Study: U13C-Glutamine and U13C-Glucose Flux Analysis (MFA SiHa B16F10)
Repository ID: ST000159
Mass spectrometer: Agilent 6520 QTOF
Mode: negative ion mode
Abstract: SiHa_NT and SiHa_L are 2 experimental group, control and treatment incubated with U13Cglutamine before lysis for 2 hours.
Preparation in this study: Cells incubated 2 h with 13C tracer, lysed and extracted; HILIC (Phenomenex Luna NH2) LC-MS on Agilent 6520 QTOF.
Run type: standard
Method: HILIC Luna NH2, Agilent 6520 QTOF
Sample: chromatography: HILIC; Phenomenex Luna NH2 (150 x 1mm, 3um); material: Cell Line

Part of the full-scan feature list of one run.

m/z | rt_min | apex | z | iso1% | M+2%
234.927 | 27.15 | 4.0e3 | - | - | -
699.390 | 27.15 | 3.1e3 | - | - | -
490.806 | 27.15 | 2.7e3 | - | - | -
349.030 | 27.16 | 4.3e3 | 1 | 27 | -
380.982 | 27.16 | 2.6e3 | - | - | -
213.192 | 27.16 | 2.5e3 | - | - | -
271.107 | 27.18 | 1.2e5 | 1 | 17 | 6
211.085 | 27.18 | 8.8e4 | 1 | 18 | 5
59.019 | 27.18 | 6.9e4 | 1 | 3 | -
289.063 | 27.18 | 4.4e4 | 1 | 21 | 11
93.040 | 27.18 | 4.4e4 | 1 | 7 | -
293.896 | 27.18 | 5.1e3 | - | - | -
285.053 | 27.18 | 4.7e3 | - | - | -
416.273 | 27.20 | 4.6e3 | 1 | 36 | -
475.306 | 27.20 | 3.2e3 | - | - | -
473.294 | 27.20 | 3.0e3 | - | - | -
461.292 | 27.23 | 2.6e3 | - | - | -
432.267 | 27.26 | 4.0e3 | - | - | -
193.062 | 27.26 | 3.7e3 | - | - | -
295.164 | 27.28 | 3.5e3 | - | - | -
439.120 | 27.28 | 2.7e3 | - | - | -
265.154 | 27.31 | 4.7e4 | 1 | 15 | 6
285.104 | 27.38 | 3.5e4 | 1 | 23 | 10
255.238 | 27.38 | 9.0e3 | 1 | 19 | -
345.121 | 27.38 | 8.6e3 | - | - | -
253.024 | 27.43 | 5.6e3 | - | - | -
281.253 | 27.45 | 2.7e3 | - | - | -
192.074 | 27.48 | 3.3e3 | - | - | -
519.114 | 27.51 | 2.9e3 | - | - | -
283.269 | 27.53 | 1.6e4 | 1 | 23 | -
196.999 | 27.55 | 3.3e3 | - | - | -
475.303 | 27.55 | 2.6e3 | - | - | -
361.194 | 27.58 | 3.1e3 | - | - | -
359.123 | 27.71 | 6.3e3 | 1 | 30 | 21
543.104 | 27.73 | 9.8e3 | 1 | 44 | 26
197.001 | 27.73 | 2.9e3 | - | - | -
405.161 | 27.75 | 2.0e5 | 1 | 30 | 12
441.137 | 27.76 | 2.3e4 | 1 | 37 | 46
465.174 | 27.78 | 4.0e4 | 1 | 34 | 15
451.167 | 27.78 | 4.8e3 | 1 | 38 | -
409.236 | 27.78 | 2.8e3 | - | - | -
194.913 | 27.90 | 2.6e3 | - | - | -
291.106 | 27.93 | 2.8e3 | - | - | -
361.193 | 27.96 | 2.6e3 | - | - | -
274.884 | 28.06 | 2.6e3 | - | - | -
416.271 | 28.08 | 2.6e3 | - | - | -
263.008 | 28.11 | 1.4e4 | 1 | 19 | 11
479.178 | 28.15 | 9.4e3 | 1 | 42 | 22
293.894 | 28.16 | 3.1e3 | - | - | -
310.905 | 28.18 | 6.6e3 | 1 | 23 | -
291.104 | 28.20 | 2.5e3 | - | - | -
312.991 | 28.21 | 4.2e3 | 1 | 25 | 18
233.926 | 28.21 | 3.0e3 | - | - | -
195.038 | 28.23 | 3.1e3 | - | - | -
425.367 | 28.26 | 2.5e3 | 1 | 35 | -
336.901 | 28.31 | 5.0e3 | - | - | -
586.348 | 28.35 | 3.5e3 | 1 | 31 | -
583.330 | 28.36 | 3.3e3 | - | - | -
330.997 | 28.36 | 3.0e3 | - | - | -
585.344 | 28.40 | 8.6e3 | - | - | -
367.246 | 28.43 | 2.8e3 | - | - | -
465.144 | 28.45 | 2.7e3 | - | - | -
367.361 | 28.58 | 4.6e3 | - | - | -
377.276 | 28.58 | 2.9e3 | - | - | -
331.271 | 28.60 | 5.3e4 | 1 | 25 | -
391.292 | 28.63 | 5.4e4 | 1 | 29 | -
410.249 | 28.63 | 3.6e3 | - | - | -
333.272 | 28.66 | 4.0e3 | - | - | -
377.275 | 28.66 | 2.9e3 | 1 | 37 | -
453.398 | 28.66 | 2.7e3 | - | - | -
409.247 | 28.68 | 1.0e4 | - | - | -
367.247 | 28.68 | 4.1e3 | - | - | -
393.294 | 28.70 | 4.2e3 | 1 | 24 | -
635.211 | 28.71 | 1.0e4 | 1 | 56 | 62
177.045 | 28.71 | 4.0e3 | - | - | -
599.234 | 28.73 | 2.6e4 | 1 | 47 | 24
659.201 | 28.88 | 3.8e3 | 1 | 60 | -
381.377 | 28.96 | 2.9e3 | 1 | 32 | -
325.028 | 29.05 | 2.9e3 | - | - | -
330.997 | 29.11 | 2.9e3 | - | - | -
481.428 | 29.40 | 2.6e3 | - | - | -
194.910 | 29.50 | 2.5e3 | - | - | -
389.312 | 29.63 | 3.4e4 | 1 | 30 | -
266.153 | 29.63 | 2.9e3 | - | - | -
329.291 | 29.64 | 1.2e4 | - | - | -
330.293 | 29.70 | 3.6e3 | - | - | -
208.937 | 29.76 | 3.4e3 | - | - | -
285.051 | 29.78 | 5.8e3 | - | - | -
194.911 | 29.78 | 3.2e3 | - | - | -
283.268 | 29.79 | 5.2e3 | - | - | -
194.908 | 29.84 | 3.0e3 | - | - | -
233.926 | 29.86 | 2.7e3 | - | - | -
330.996 | 29.86 | 2.5e3 | 1 | 24 | -
195.036 | 29.88 | 2.8e3 | - | - | -
286.914 | 30.06 | 3.8e3 | - | - | -
793.311 | 30.16 | 3.9e3 | 1 | 68 | 41
193.058 | 30.59 | 5.5e3 | - | - | -
248.974 | 30.73 | 3.9e3 | - | - | -
334.147 | 30.96 | 2.6e3 | - | - | -
289.059 | 31.04 | 6.3e3 | - | - | -
291.102 | 31.13 | 3.3e3 | - | - | -
194.911 | 31.18 | 3.0e3 | - | - | -
325.028 | 31.24 | 3.5e3 | - | - | -
695.547 | 31.26 | 2.7e3 | 1 | 50 | -
285.051 | 31.34 | 5.4e3 | - | - | -
249.039 | 31.39 | 2.9e3 | - | - | -
289.061 | 31.64 | 6.1e3 | - | - | -
334.144 | 31.66 | 2.6e3 | - | - | -
285.048 | 31.93 | 5.2e3 | - | - | -
249.036 | 32.01 | 2.8e3 | - | - | -
248.974 | 32.11 | 3.4e3 | - | - | -
249.041 | 32.16 | 2.5e3 | - | - | -
286.913 | 32.28 | 4.0e3 | - | - | -
249.039 | 32.74 | 3.2e3 | - | - | -
194.909 | 32.89 | 2.8e3 | - | - | -
249.037 | 32.91 | 2.8e3 | - | - | -
249.041 | 33.14 | 3.2e3 | - | - | -
285.049 | 33.19 | 4.9e3 | - | - | -
289.060 | 33.74 | 6.7e3 | - | - | -
249.039 | 34.06 | 3.6e3 | - | - | -
